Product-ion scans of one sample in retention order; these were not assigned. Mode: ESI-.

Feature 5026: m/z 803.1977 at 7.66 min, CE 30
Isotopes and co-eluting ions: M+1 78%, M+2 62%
- 91.0210 | 2235
- 149.0087 | 1272
- 165.0401 | 8208
- 223.0280 | 10000
- 239.0597 | 945
- 297.0467 | 322

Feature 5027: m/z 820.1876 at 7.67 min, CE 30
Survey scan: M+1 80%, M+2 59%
- 61.9872 | 10000

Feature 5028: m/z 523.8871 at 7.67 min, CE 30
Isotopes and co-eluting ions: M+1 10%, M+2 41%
- 59.0126 | 2465
- 61.9873 | 5479
- 135.0418 | 2483
- 213.8472 | 3196
- 213.8594 | 10000
- 271.7617 | 2661
- 299.2305 | 2588
- 310.9565 | 2460
- 334.2780 | 2502
- 427.3052 | 2781

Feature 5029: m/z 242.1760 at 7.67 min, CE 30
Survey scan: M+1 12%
- 53.9305 | 2076
- 61.9852 | 2328
- 102.9560 | 2220
- 139.1532 | 1970
- 174.9555 | 3044
- 181.9328 | 2200
- 196.9008 | 3687
- 225.1497 | 5161
- 226.0261 | 8408
- 242.1757 | 10000

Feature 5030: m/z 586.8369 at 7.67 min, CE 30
- 166.1188 | 8276
- 171.9773 | 7710
- 209.2283 | 10000
- 300.7970 | 7373
- 319.3588 | 7178
- 369.6805 | 7490
- 387.2398 | 7700
- 391.2917 | 7236
- 414.0784 | 8716
- 547.2673 | 9434

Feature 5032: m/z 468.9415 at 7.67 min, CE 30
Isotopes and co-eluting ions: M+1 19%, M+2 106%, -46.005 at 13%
- 53.0696 | 891
- 117.8433 | 1066
- 123.1013 | 1370
- 211.0695 | 1470
- 211.0814 | 10000

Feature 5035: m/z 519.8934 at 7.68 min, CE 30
- 50.9981 | 1022
- 61.9873 | 6670
- 63.0440 | 991
- 78.9296 | 898
- 103.9034 | 953
- 210.1962 | 5239
- 210.2092 | 10000
- 312.0579 | 1138
- 324.9643 | 981
- 336.6849 | 998

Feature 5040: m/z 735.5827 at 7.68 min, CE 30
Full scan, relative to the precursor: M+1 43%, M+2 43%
- 60.0122 | 8774
- 68.9021 | 7319
- 100.8861 | 6084
- 165.0242 | 5757
- 177.2282 | 6719
- 271.7172 | 7173
- 367.9209 | 6582
- 500.5542 | 6309
- 700.1764 | 10000
- 708.5941 | 5713

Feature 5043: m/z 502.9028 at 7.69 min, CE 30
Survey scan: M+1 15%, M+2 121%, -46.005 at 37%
- 62.9091 | 9512
- 77.8703 | 9883
- 85.8791 | 8276
- 112.1279 | 8745
- 131.8710 | 8784
- 157.1120 | 10000
- 199.1373 | 8364
- 260.2093 | 8579
- 280.8751 | 9194
- 293.8816 | 9214

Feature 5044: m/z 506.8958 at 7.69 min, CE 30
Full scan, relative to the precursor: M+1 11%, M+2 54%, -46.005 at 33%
- 64.0205 | 9189
- 102.0405 | 9790
- 103.0956 | 8979
- 176.1343 | 9160
- 206.8250 | 9463
- 338.8378 | 10000
- 394.7130 | 8828

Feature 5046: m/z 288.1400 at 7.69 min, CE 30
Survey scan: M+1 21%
- 148.1675 | 930
- 153.9910 | 964
- 202.0307 | 1061
- 210.8332 | 10000
- 210.8455 | 2120
- 245.0849 | 8169
- 253.1156 | 1005

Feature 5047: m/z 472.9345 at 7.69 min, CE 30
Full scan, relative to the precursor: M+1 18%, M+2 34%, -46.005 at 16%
- 83.9386 | 9765
- 162.1269 | 9627
- 206.2629 | 9934
- 302.7252 | 10000

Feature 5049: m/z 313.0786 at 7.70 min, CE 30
- 67.0719 | 472
- 74.9897 | 552
- 91.0210 | 10000
- 171.9420 | 481
- 184.9097 | 473
- 212.1051 | 3506

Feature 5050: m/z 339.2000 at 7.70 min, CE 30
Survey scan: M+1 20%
- 68.9824 | 349
- 169.1017 | 345
- 212.7900 | 1366
- 212.8029 | 1186
- 271.8678 | 397
- 339.1999 | 10000

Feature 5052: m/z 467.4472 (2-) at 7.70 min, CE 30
- 101.8139 | 1370
- 108.8542 | 1453
- 239.6718 | 1382
- 302.5903 | 4185
- 302.6116 | 2568
- 423.4210 | 2800
- 437.4379 | 2225
- 467.4460 | 10000
- 472.7975 | 1372
- 789.3486 | 1510

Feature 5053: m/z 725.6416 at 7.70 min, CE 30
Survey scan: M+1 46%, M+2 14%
- 66.0989 | 6401
- 101.9006 | 7891
- 164.8526 | 7690
- 178.7802 | 10000
- 241.0317 | 9980
- 289.8493 | 8105
- 395.8066 | 7515
- 463.7037 | 7559
- 479.1936 | 8203

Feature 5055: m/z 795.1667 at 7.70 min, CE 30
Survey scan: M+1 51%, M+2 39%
- 65.9072 | 4797
- 89.0108 | 4741
- 131.0675 | 5054
- 140.0971 | 5762
- 197.9690 | 4661
- 348.2022 | 5229
- 351.2455 | 5107
- 672.7992 | 5654
- 700.1182 | 10000
- 743.3367 | 6074

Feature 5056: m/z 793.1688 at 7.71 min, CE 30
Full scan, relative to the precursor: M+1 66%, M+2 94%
- 56.8930 | 7817
- 70.9855 | 8447
- 104.1143 | 8091
- 105.9008 | 8149
- 146.8878 | 7720
- 259.7458 | 7251
- 400.0152 | 7656
- 466.3152 | 7759
- 676.5701 | 10000
- 757.9631 | 9121

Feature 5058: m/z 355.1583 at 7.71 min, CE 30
- 99.9247 | 2673
- 116.9277 | 9170
- 208.9960 | 2102
- 267.8057 | 2247
- 355.1578 | 10000

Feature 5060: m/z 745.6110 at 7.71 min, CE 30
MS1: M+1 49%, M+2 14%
- 137.8676 | 5713
- 162.0959 | 5229
- 175.1553 | 5522
- 699.6038 | 10000

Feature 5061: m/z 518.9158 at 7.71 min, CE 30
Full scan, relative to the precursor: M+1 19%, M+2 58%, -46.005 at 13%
- 86.0673 | 8691
- 116.1043 | 8896
- 182.9345 | 8569
- 371.3805 | 10000
- 424.8140 | 8911

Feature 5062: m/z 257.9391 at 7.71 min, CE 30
- 51.0206 | 259
- 59.6514 | 232
- 69.8283 | 255
- 71.1629 | 282
- 96.4107 | 259
- 110.7312 | 287
- 128.0092 | 612
- 210.5744 | 806
- 210.5869 | 2527
- 257.9390 | 10000

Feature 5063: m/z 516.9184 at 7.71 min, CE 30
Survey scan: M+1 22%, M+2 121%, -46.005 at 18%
- 64.0420 | 9302
- 87.9254 | 8540
- 93.9884 | 8584
- 176.9185 | 8110
- 241.9919 | 10000
- 341.9462 | 8228
- 507.2265 | 9731

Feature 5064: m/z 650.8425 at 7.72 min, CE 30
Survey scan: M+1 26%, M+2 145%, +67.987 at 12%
- 97.0393 | 2338
- 100.9327 | 6611
- 115.9197 | 10000
- 122.1629 | 2443
- 158.9749 | 4924
- 265.0418 | 2639
- 364.7935 | 2888
- 435.7670 | 2487
- 465.0213 | 2722
- 547.3379 | 2876

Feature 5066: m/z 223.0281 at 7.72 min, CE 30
- 55.9730 | 85
- 65.0047 | 95
- 91.0172 | 86
- 147.9780 | 86
- 193.0938 | 90
- 195.1375 | 93
- 197.9565 | 94
- 199.1829 | 88
- 223.0280 | 10000

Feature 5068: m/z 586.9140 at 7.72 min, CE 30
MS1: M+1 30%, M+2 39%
- 51.8990 | 1853
- 56.9701 | 1836
- 78.0110 | 1868
- 132.8372 | 1924
- 173.1352 | 2283
- 187.7903 | 2257
- 214.8081 | 10000
- 361.2336 | 2335
- 370.3146 | 2086
- 538.5289 | 2329

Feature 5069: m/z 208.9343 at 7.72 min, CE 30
- 57.8913 | 3494
- 106.9777 | 3340
- 112.9847 | 4326
- 121.0285 | 4563
- 149.0086 | 10000

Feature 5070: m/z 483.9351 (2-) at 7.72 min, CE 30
- 99.8101 | 2338
- 214.5281 | 10000
- 302.6025 | 3052
- 349.1417 | 2228
- 534.8223 | 2534
- 536.2844 | 2512
- 689.7987 | 2352
- 779.5860 | 2437
- 878.0207 | 2281
- 947.3589 | 2693

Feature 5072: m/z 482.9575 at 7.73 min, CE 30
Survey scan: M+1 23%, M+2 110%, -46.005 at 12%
- 58.9951 | 7753
- 59.0128 | 8668
- 133.1769 | 9428
- 137.0620 | 8787
- 162.0593 | 10000
- 172.1081 | 8201
- 180.9762 | 8529
- 275.9204 | 9617

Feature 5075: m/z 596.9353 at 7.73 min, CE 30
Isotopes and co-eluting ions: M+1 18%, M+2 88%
- 51.9982 | 3762
- 63.0642 | 4138
- 100.9324 | 7988
- 115.9197 | 10000
- 125.0223 | 4109
- 514.3652 | 4829

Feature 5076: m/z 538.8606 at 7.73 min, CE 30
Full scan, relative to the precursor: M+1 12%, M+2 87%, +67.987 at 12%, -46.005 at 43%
- 55.0117 | 8384
- 183.1957 | 8999
- 232.8289 | 9307
- 250.2387 | 10000
- 355.1129 | 9678
- 355.1642 | 9824

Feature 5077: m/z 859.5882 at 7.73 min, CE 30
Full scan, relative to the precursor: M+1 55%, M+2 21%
- 100.9324 | 2322
- 115.9196 | 4346
- 158.9750 | 2859
- 210.2484 | 1578
- 210.2586 | 10000
- 280.1306 | 622
- 299.0854 | 617
- 385.2781 | 770
- 414.9959 | 630
- 725.0746 | 675

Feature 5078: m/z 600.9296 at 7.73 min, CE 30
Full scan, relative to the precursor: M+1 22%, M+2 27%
- 55.9237 | 8115
- 68.0840 | 7700
- 105.0399 | 7178
- 137.1104 | 8384
- 166.9459 | 7573
- 256.2202 | 8818
- 287.1670 | 8638
- 320.8196 | 7939
- 459.5352 | 10000
- 571.4530 | 8560

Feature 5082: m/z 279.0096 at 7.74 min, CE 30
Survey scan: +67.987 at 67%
- 93.0446 | 654
- 128.0092 | 10000
- 150.8513 | 640
- 162.0682 | 783
- 210.2465 | 7915
- 210.2591 | 2428
- 211.2358 | 551
- 232.9244 | 1153

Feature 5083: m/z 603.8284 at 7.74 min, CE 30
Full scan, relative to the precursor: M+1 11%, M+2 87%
- 61.9872 | 10000
- 73.9077 | 3047
- 96.9474 | 3135
- 158.0546 | 3384
- 162.0412 | 3325
- 165.8700 | 4800
- 437.2280 | 3748
- 458.4368 | 3462
- 479.5597 | 4023

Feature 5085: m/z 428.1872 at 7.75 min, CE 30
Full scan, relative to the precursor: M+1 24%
- 64.9520 | 5073
- 99.9247 | 8184
- 115.9199 | 6357
- 139.0713 | 4934
- 383.1899 | 10000

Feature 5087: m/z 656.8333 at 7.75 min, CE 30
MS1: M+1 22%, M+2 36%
- 85.0996 | 7407
- 100.9325 | 10000
- 115.9196 | 8682
- 162.0697 | 8965
- 180.2332 | 8525
- 199.1007 | 7490
- 315.0414 | 7793
- 356.2484 | 7534
- 393.4272 | 7988
- 432.4358 | 7559

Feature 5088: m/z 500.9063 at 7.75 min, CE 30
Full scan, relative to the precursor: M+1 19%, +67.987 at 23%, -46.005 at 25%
- 57.0290 | 8667
- 170.9429 | 8813
- 244.8353 | 9702
- 268.1657 | 8813
- 332.2164 | 8306
- 426.2240 | 10000

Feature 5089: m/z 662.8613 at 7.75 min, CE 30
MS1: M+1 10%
- 100.9326 | 7217
- 115.9196 | 10000
- 158.9750 | 7407
- 230.0402 | 9521
- 231.1918 | 5859
- 335.3285 | 7334
- 335.7747 | 6885
- 565.0823 | 6621
- 584.7545 | 6836

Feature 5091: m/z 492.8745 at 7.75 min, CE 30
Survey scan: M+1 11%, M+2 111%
- 53.0833 | 8252
- 55.9441 | 8203
- 59.0064 | 7676
- 88.9871 | 8901
- 106.9378 | 9712
- 195.0604 | 9175
- 300.0091 | 8335
- 300.2555 | 8237
- 425.1650 | 10000
- 444.0922 | 9922

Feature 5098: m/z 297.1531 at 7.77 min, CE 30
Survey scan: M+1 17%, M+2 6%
- 210.7750 | 928
- 210.7879 | 1030
- 281.0155 | 273
- 297.1530 | 10000

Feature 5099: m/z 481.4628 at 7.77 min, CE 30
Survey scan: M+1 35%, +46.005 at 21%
- 59.0127 | 10000
- 79.9847 | 2756
- 162.0804 | 3774
- 208.8809 | 3286
- 342.7384 | 2898
- 350.1943 | 2847
- 451.4512 | 3501
- 459.0750 | 2961
- 473.1152 | 3440
- 481.4647 | 6777

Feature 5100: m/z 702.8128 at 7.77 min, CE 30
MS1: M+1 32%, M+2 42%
- 53.0568 | 3484
- 100.9327 | 7285
- 115.9197 | 7769
- 135.0013 | 3782
- 158.9747 | 10000
- 197.2544 | 3796
- 304.8913 | 3647
- 477.4653 | 4199
- 575.7433 | 3882
- 646.0941 | 3911

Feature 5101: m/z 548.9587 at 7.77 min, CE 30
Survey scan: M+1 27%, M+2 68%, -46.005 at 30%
- 98.0827 | 8525
- 120.9992 | 6675
- 143.8900 | 7041
- 256.0659 | 10000
- 281.3125 | 8154
- 291.1768 | 7422
- 313.0634 | 6660
- 394.7926 | 7705
- 492.2978 | 9971

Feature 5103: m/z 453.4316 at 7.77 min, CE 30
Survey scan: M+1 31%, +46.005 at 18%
- 59.0128 | 4717
- 61.9874 | 1157
- 210.2176 | 10000
- 354.9455 | 727
- 453.4318 | 3184

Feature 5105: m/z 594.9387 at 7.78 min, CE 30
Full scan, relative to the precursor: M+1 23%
- 97.0664 | 5054
- 100.9323 | 7749
- 104.0798 | 6118
- 115.9195 | 10000
- 115.9824 | 5713
- 134.9339 | 5405
- 356.8318 | 5918
- 381.0950 | 5840
- 458.1517 | 6191
- 543.0804 | 5596

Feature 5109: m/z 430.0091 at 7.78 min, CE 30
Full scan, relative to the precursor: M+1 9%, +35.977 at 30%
- 57.0286 | 1121
- 84.0985 | 1287
- 96.8626 | 1277
- 115.8896 | 1214
- 118.0104 | 1136
- 128.0092 | 10000
- 166.0426 | 1175
- 269.2749 | 1186
- 317.1158 | 1453

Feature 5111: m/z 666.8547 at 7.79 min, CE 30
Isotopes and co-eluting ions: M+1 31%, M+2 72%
- 74.0880 | 1531
- 92.9441 | 1505
- 100.9325 | 10000
- 115.9197 | 8677
- 158.9745 | 4004
- 232.9801 | 1554
- 289.0511 | 1614
- 422.3379 | 1643
- 427.8594 | 1635
- 437.1898 | 1570

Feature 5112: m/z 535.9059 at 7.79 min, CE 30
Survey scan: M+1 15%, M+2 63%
- 58.0826 | 1967
- 61.9872 | 10000
- 67.9151 | 1960
- 162.1080 | 2294
- 265.3178 | 2334
- 269.0309 | 2157
- 295.9323 | 2491
- 385.2756 | 2355

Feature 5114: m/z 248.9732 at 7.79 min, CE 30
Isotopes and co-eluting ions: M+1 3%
- 248.9011 | 57
- 248.9425 | 81
- 248.9731 | 10000
- 249.0032 | 68

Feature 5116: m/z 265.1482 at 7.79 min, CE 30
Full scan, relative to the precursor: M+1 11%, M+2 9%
- 56.1154 | 498
- 73.4523 | 496
- 76.2028 | 468
- 96.9589 | 909
- 117.7340 | 602
- 211.5914 | 4551
- 265.1478 | 10000

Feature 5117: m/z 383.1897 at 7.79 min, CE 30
- 59.0128 | 1812
- 84.9375 | 1094
- 99.9248 | 2688
- 100.9326 | 1519
- 116.9276 | 7729
- 125.1387 | 1008
- 235.2223 | 999
- 254.1570 | 1085
- 296.1229 | 1027
- 383.1895 | 10000

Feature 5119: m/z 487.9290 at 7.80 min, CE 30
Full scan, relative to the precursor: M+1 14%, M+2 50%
- 53.0059 | 843
- 59.0215 | 887
- 61.9873 | 3625
- 68.8867 | 856
- 114.1531 | 934
- 134.0770 | 906
- 205.2268 | 1086
- 210.7589 | 10000
- 298.2949 | 993
- 456.7837 | 937

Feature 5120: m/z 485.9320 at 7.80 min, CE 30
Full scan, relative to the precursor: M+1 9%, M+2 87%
- 61.9873 | 10000
- 77.0450 | 2048
- 261.0680 | 2456
- 284.2326 | 2573
- 299.3090 | 2330

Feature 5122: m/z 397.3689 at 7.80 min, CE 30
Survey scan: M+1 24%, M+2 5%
- 59.0127 | 10000
- 67.8877 | 1114
- 79.8980 | 1132
- 105.0620 | 1020
- 162.1344 | 1077
- 203.2497 | 1169
- 214.1944 | 3853
- 214.2071 | 2213
- 235.1753 | 1002
- 397.3694 | 7788

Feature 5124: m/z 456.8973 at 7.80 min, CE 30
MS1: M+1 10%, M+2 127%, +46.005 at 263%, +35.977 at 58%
- 58.0461 | 3596
- 60.5100 | 4248
- 91.1998 | 4065
- 107.0560 | 3779
- 147.5729 | 3618
- 193.8138 | 4163
- 214.5223 | 10000
- 214.5341 | 6006
- 227.3949 | 4023
- 302.5992 | 6172

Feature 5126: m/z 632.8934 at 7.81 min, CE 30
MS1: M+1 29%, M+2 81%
- 76.0965 | 537
- 100.9324 | 1345
- 115.9196 | 1299
- 133.0223 | 556
- 208.7807 | 643
- 210.1850 | 10000
- 335.3788 | 569
- 374.9950 | 584
- 389.8277 | 624
- 547.7603 | 662

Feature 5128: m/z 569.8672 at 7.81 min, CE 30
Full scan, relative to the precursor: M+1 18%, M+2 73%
- 61.9872 | 10000
- 139.9794 | 3218
- 151.1640 | 2954
- 241.0236 | 3345
- 345.0288 | 2781
- 345.7273 | 2717
- 404.3768 | 3442
- 406.2249 | 3179
- 428.8770 | 3059
- 538.8400 | 2996

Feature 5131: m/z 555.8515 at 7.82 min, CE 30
- 61.9872 | 10000
- 68.9093 | 2194
- 127.9000 | 2571
- 207.9855 | 2837
- 287.3242 | 2603
- 320.0219 | 2290
- 432.5046 | 2683
- 444.2998 | 2365
- 483.1523 | 2502
- 521.9984 | 2847

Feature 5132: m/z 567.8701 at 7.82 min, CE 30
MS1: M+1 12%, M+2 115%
- 61.9873 | 10000
- 103.0518 | 3459
- 162.1093 | 3582
- 237.1044 | 4080
- 310.9989 | 4688
- 311.0207 | 4604
- 351.6639 | 3621
- 462.7112 | 3872
- 467.0729 | 3621
- 553.0305 | 4583

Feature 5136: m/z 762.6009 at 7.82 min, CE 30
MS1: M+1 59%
- 61.9873 | 10000
- 77.0719 | 504
- 106.8518 | 445
- 176.1185 | 453
- 206.9740 | 487
- 235.9619 | 501
- 309.8161 | 540
- 309.8367 | 587
- 533.9576 | 472
- 714.5335 | 515

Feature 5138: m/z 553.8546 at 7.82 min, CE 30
- 61.9872 | 10000
- 142.8872 | 2561
- 228.1461 | 2815
- 243.9084 | 2900
- 289.3169 | 2620
- 358.2137 | 3210
- 381.1359 | 2810
- 401.8171 | 2925

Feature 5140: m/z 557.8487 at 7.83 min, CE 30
- 61.9873 | 10000
- 112.8943 | 5439
- 280.2195 | 5747
- 287.1733 | 6543
- 456.2598 | 5630

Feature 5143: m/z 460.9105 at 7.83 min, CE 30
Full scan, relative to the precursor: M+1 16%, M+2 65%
- 52.0553 | 7866
- 57.0425 | 8203
- 78.0683 | 7632
- 236.3008 | 8765
- 321.1504 | 7969
- 374.4468 | 8130
- 389.0807 | 10000

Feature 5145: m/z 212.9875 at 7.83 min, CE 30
- 51.0453 | 349
- 92.0643 | 382
- 112.9846 | 2062
- 118.9232 | 2800
- 128.0092 | 10000
- 166.9927 | 684
- 168.9885 | 3901
- 180.9062 | 393
- 194.8859 | 390
- 209.9132 | 428

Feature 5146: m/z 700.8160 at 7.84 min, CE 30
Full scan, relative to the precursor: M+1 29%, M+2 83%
- 64.0850 | 4412
- 66.0754 | 4358
- 100.9326 | 10000
- 115.9197 | 7168
- 120.9696 | 4478
- 158.9745 | 5415
- 223.0496 | 4871
- 345.0571 | 3860
- 536.0320 | 4246
- 652.4484 | 4832

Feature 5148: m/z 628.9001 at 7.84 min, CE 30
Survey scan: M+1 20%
- 56.9196 | 5981
- 145.9332 | 7231
- 162.1096 | 9302
- 181.1785 | 6558
- 274.2408 | 6587
- 315.9959 | 7852
- 340.2916 | 7759
- 522.2604 | 10000
- 549.2618 | 6895

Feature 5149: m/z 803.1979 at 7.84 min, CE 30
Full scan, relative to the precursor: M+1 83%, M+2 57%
- 103.8645 | 5903
- 134.1648 | 5303
- 149.1550 | 5869
- 158.0235 | 5776
- 158.8246 | 7275
- 165.0401 | 10000
- 201.8464 | 5815
- 372.1890 | 5889
- 590.9590 | 6060
- 632.9355 | 6152

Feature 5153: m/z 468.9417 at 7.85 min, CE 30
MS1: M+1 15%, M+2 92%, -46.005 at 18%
- 71.8885 | 7402
- 80.9159 | 6958
- 109.9965 | 8032
- 144.1093 | 9888
- 152.1526 | 7617
- 247.1598 | 8408
- 313.8391 | 9878
- 355.4274 | 10000
- 429.5095 | 8848
- 463.9765 | 8306

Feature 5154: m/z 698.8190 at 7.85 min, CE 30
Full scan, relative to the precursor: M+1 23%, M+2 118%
- 100.9327 | 6475
- 115.9198 | 10000
- 164.1027 | 4075
- 200.9058 | 4268
- 214.8323 | 7285
- 214.8444 | 9961
- 459.0717 | 4307
- 462.9176 | 4172
- 486.2600 | 4590
- 537.0512 | 4038

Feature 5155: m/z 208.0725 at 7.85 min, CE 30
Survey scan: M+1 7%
- 105.0667 | 718
- 108.0997 | 850
- 111.8810 | 721
- 166.0616 | 10000
- 208.0724 | 1224

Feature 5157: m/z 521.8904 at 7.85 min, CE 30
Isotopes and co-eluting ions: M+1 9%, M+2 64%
- 61.9873 | 6733
- 70.0535 | 929
- 97.8781 | 944
- 162.1232 | 978
- 172.0080 | 977
- 211.1829 | 1903
- 211.1946 | 10000
- 233.1382 | 853
- 381.1721 | 944

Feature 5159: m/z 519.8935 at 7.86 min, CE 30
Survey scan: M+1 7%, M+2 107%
- 61.9873 | 10000
- 180.0017 | 1199
- 204.1421 | 1444
- 236.2828 | 1423
- 296.7855 | 1345
- 327.3812 | 1394
- 353.2930 | 1456
- 383.0827 | 1422
- 455.6680 | 1394
- 471.5537 | 1328

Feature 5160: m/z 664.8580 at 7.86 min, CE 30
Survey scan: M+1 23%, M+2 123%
- 100.9325 | 1740
- 115.9197 | 3882
- 158.9747 | 2159
- 162.1243 | 885
- 210.1930 | 3123
- 210.2061 | 10000
- 212.2405 | 781
- 287.7409 | 822
- 392.3452 | 789
- 553.8397 | 800

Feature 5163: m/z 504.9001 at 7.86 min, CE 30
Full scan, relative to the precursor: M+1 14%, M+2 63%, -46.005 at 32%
- 55.0086 | 10000
- 187.7904 | 9766
- 307.0005 | 9258
- 311.2003 | 9565
- 419.9493 | 9185
- 429.9279 | 9453

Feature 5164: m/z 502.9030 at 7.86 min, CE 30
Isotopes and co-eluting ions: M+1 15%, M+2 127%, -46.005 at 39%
- 65.0033 | 6143
- 94.0219 | 6929
- 183.9517 | 7354
- 237.0270 | 7236
- 363.8762 | 10000

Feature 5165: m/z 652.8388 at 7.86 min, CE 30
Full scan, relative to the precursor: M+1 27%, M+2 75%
- 100.9325 | 10000
- 101.1256 | 2219
- 115.9197 | 9810
- 158.9751 | 5732
- 162.1289 | 2163
- 193.9339 | 2313
- 286.3150 | 2241
- 347.3736 | 2190
- 470.5576 | 2484
- 478.3832 | 2206

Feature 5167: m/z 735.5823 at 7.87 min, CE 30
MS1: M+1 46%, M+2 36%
- 66.0619 | 8613
- 82.0705 | 8374
- 86.0818 | 9136
- 96.9650 | 7754
- 138.8630 | 8145
- 151.0972 | 8174
- 300.2678 | 10000
- 428.6617 | 8506
- 451.2481 | 8306
- 602.0070 | 9619

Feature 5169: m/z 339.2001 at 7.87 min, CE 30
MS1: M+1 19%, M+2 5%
- 57.9910 | 296
- 197.8254 | 301
- 212.7915 | 1069
- 212.8038 | 800
- 298.0403 | 407
- 330.1203 | 359
- 339.1998 | 10000

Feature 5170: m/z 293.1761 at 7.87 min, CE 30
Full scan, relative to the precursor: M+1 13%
- 112.9846 | 2225
- 124.0033 | 1666
- 162.1486 | 1642
- 212.8811 | 9204
- 214.9918 | 1567
- 220.1466 | 2539
- 221.1542 | 8350
- 236.1053 | 10000
- 274.8824 | 1753
- 293.1790 | 5225

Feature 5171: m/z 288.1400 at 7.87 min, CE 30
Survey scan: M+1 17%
- 89.9024 | 1207
- 91.1283 | 1205
- 99.9248 | 2727
- 124.8931 | 1259
- 202.0298 | 2036
- 219.0088 | 1175
- 230.0982 | 1393
- 233.9249 | 1368
- 244.9948 | 1399
- 245.0849 | 10000

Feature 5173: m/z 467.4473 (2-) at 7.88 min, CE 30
- 87.6599 | 1226
- 106.9724 | 1210
- 302.5915 | 4431
- 302.6127 | 2069
- 423.4219 | 2969
- 467.4471 | 10000
- 472.5063 | 1213
- 596.3510 | 1210
- 700.1766 | 1382
- 740.2995 | 1234

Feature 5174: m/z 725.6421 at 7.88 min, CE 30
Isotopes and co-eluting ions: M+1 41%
- 189.9946 | 9438
- 222.1140 | 8184
- 240.2245 | 8950
- 421.8879 | 10000
- 691.0337 | 8657

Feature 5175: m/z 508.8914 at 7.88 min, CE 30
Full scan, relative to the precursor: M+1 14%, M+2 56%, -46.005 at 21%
- 123.9164 | 9531
- 189.1200 | 7729
- 293.6978 | 8843
- 494.3320 | 10000

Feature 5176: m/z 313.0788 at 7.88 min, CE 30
- 83.0604 | 1935
- 91.0211 | 10000
- 117.9267 | 1729
- 141.1049 | 2031
- 223.8352 | 1665
- 270.1975 | 1851
- 281.2387 | 2257
- 289.9071 | 2102

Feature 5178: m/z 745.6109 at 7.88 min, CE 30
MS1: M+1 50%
- 77.9816 | 6553
- 105.0981 | 7334
- 114.8741 | 7061
- 128.8794 | 7183
- 199.7646 | 8130
- 213.0074 | 6851
- 448.1181 | 10000
- 455.8296 | 6826
- 610.4805 | 7231
- 708.7571 | 9263

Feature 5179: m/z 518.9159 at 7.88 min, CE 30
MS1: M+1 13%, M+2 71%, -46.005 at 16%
- 109.1107 | 7583
- 115.8776 | 7769
- 128.0394 | 7661
- 163.1491 | 8564
- 196.8481 | 10000
- 338.9245 | 8569
- 346.7596 | 9595

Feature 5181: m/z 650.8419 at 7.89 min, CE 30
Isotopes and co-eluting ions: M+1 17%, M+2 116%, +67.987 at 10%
- 58.0186 | 1771
- 100.9325 | 6519
- 115.9196 | 10000
- 158.9744 | 5645
- 419.4514 | 1658
- 483.5379 | 2148
- 510.3189 | 1931

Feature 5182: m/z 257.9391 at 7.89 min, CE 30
- 62.6992 | 250
- 128.0092 | 492
- 158.1479 | 239
- 187.7559 | 240
- 191.4277 | 244
- 210.5808 | 3582
- 212.6681 | 297
- 257.9391 | 10000

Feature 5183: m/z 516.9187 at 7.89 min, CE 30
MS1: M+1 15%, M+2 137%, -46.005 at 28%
- 53.0427 | 6665
- 59.9785 | 7944
- 103.8668 | 7256
- 183.8468 | 8193
- 197.9659 | 6987
- 409.9923 | 10000
- 465.1233 | 7085

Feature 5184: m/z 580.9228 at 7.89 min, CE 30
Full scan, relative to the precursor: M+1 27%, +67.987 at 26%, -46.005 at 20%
- 56.9883 | 8760
- 72.9940 | 8892
- 82.0271 | 7876
- 83.9243 | 8633
- 115.9197 | 10000
- 132.1425 | 9316
- 147.1015 | 8647
- 238.0055 | 9009
- 297.8917 | 9722
- 445.9053 | 9517

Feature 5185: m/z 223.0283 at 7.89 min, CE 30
- 61.0389 | 365
- 104.9662 | 382
- 110.0736 | 494
- 133.1412 | 393
- 191.0956 | 435
- 223.0283 | 10000

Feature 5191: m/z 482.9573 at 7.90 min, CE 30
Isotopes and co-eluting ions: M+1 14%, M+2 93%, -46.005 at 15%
- 58.0481 | 9406
- 72.9415 | 10000
- 182.1745 | 7925
- 201.9149 | 8481
- 252.7928 | 10000
- 375.1311 | 8281
- 446.2303 | 9720

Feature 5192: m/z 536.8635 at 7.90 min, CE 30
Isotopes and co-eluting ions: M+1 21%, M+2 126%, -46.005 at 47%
- 142.0265 | 7495
- 162.0706 | 10000
- 222.7836 | 8047
- 346.8665 | 8140

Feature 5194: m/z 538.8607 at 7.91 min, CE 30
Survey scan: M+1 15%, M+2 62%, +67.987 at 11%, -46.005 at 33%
- 85.9893 | 663
- 158.0819 | 737
- 210.2582 | 10000
- 257.7232 | 681
- 258.9011 | 641
- 344.0640 | 616
- 401.9463 | 584
- 418.2956 | 640
- 453.4122 | 661

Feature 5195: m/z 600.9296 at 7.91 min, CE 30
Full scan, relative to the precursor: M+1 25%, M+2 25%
- 87.9528 | 10000
- 93.1010 | 8936
- 361.0412 | 8950
- 568.4060 | 8389

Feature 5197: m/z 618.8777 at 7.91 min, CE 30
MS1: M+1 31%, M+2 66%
- 74.8870 | 1227
- 100.9326 | 2649
- 115.9197 | 3860
- 158.9746 | 3801
- 210.2035 | 1431
- 210.2124 | 8096
- 210.2251 | 10000
- 378.8002 | 1263
- 523.8480 | 1343
- 553.3602 | 1295

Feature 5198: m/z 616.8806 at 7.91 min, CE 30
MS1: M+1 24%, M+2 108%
- 112.0513 | 2502
- 115.9197 | 6929
- 158.9743 | 5459
- 162.0886 | 2534
- 213.0523 | 5205
- 213.0650 | 10000
- 355.7839 | 3022
- 478.6883 | 2583
- 507.9875 | 2416
- 599.2377 | 2566

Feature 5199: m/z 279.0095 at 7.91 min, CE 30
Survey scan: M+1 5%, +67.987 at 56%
- 118.1041 | 585
- 126.8775 | 494
- 128.0092 | 10000
- 232.9243 | 860
- 261.1631 | 646

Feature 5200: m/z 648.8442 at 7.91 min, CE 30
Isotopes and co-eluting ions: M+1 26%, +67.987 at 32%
- 75.0481 | 4470
- 100.9327 | 5938
- 113.0212 | 4207
- 115.9195 | 10000
- 118.8677 | 4255
- 158.9745 | 9663
- 185.0105 | 4639
- 473.3949 | 5210
- 592.9879 | 5127
- 621.8094 | 4478

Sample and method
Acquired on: Thermo Q Exactive HF-X Orbitrap
Run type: pooled QC
Method: reversed phase C30, polarity switching
Sample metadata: sample source: Plasma VLDL Fraction; sec fraction: QC Pool; material: Blood (plasma); chromatography: Reversed phase; Thermo Accucore C30 (150 x 2.1 mm, 2.6 µm)
Dataset: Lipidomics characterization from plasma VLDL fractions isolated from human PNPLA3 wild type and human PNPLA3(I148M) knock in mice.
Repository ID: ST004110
